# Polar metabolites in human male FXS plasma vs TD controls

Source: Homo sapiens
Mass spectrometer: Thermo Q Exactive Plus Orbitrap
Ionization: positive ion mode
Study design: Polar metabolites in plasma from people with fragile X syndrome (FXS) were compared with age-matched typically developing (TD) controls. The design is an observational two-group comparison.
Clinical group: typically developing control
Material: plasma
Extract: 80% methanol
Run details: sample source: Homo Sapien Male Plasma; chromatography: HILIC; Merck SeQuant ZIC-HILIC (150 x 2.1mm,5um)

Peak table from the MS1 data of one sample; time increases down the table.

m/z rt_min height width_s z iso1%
309.165 10.05 1.7e5 10 - -
451.961 10.05 9.1e4 14 - -
780.519 10.10 1.5e5 12 - -
720.487 10.10 1.2e5 10 - -
780.936 10.10 1.2e5 10 - -
851.868 10.10 1.1e5 12 - -
801.865 10.10 7.3e4 10 - -
780.993 10.13 1.1e5 12 - -
803.162 10.17 1.7e5 26 - -
759.859 10.20 2.1e5 30 - -
826.728 10.20 1.0e5 7 - -
826.846 10.22 2.2e5 12 - -
720.069 10.22 1.6e5 10 - -
739.940 10.22 1.1e5 9 - -
759.966 10.25 2.3e5 9 - -
780.906 10.25 2.2e5 7 - -
826.812 10.25 1.8e5 14 - -
427.095 10.25 1.8e5 12 - -
759.909 10.25 1.7e5 10 - -
141.121 10.25 6.8e4 9 - -
195.113 10.27 2.4e5 102 - -
164.118 10.27 1.1e5 84 - -
205.118 10.27 9.2e4 19 - -
759.451 10.29 2.2e5 13 - -
370.073 10.29 1.6e5 10 - -
105.122 10.29 7.8e4 6 - -
167.081 10.29 6.9e4 16 - -
780.996 10.32 2.1e5 13 - -
780.937 10.32 2.1e5 12 - -
106.100 10.32 1.2e5 91 - -
740.027 10.34 1.6e5 19 - -
105.099 10.34 8.0e4 38 - -
105.106 10.39 8.0e4 22 - -
780.825 10.41 1.3e5 16 - -
183.113 10.41 9.7e4 79 - -
304.161 10.46 1.2e5 10 - -
780.881 10.49 2.9e5 10 - -
739.916 10.49 2.1e5 9 - -
781.051 10.49 1.6e5 12 - -
124.041 10.49 1.5e5 78 - -
